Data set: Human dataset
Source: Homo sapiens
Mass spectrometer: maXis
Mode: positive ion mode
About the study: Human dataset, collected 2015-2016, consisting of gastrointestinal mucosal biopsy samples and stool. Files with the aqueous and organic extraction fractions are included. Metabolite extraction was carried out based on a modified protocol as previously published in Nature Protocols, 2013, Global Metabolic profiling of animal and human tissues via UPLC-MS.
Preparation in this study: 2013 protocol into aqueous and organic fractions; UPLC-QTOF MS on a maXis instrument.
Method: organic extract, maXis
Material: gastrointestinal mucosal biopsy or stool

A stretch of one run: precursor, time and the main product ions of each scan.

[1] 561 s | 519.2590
[169.024:9.9] [177.124:9.9] [184.075:15.2] [277.878:9.3] [363.171:11.3] [413.830:9.5] [420.264:9.1] [475.193:11.5]
[502.244:11.3] [519.258:100.0]

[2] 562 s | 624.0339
[477.989:5.4] [540.006:13.2] [558.017:6.0] [622.029:100.0]

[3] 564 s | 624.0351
[477.989:6.3] [540.008:12.9] [558.017:5.1] [622.031:100.0]

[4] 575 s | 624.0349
[477.991:5.8] [540.007:14.2] [558.019:5.5] [622.031:100.0]

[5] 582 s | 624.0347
[477.989:5.4] [540.006:11.7] [558.017:4.9] [622.030:100.0]

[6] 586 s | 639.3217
[147.020:13.1] [241.060:9.4] [279.112:12.8] [297.124:32.8] [353.190:77.9] [354.191:23.4] [371.196:12.8] [583.258:37.3]
[584.258:11.2] [639.323:100.0]

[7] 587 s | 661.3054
[164.088:8.6] [353.180:17.4] [393.184:16.1] [396.964:11.8] [405.491:9.8] [439.348:8.6] [455.134:10.6] [455.670:8.9]
[605.236:19.0] [661.306:100.0]

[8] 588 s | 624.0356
[477.991:6.5] [540.007:13.2] [558.018:4.1] [622.031:100.0]

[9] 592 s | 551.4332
[119.085:35.5] [120.088:37.0] [192.960:24.2] [295.194:66.8] [297.199:23.0] [313.206:65.7] [331.214:100.0] [332.219:26.6]
[365.231:26.0] [419.176:37.3]

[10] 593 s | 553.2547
[227.141:5.0] [295.195:7.9] [296.197:5.6] [301.214:10.0] [313.208:12.9] [314.204:6.2] [331.214:11.7] [343.201:6.5]
[419.184:6.2] [553.257:100.0]

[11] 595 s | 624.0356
[477.991:6.2] [540.008:13.5] [558.019:5.7] [622.032:100.0]

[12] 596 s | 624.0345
[477.990:5.9] [540.007:12.2] [558.017:5.0] [622.031:100.0]
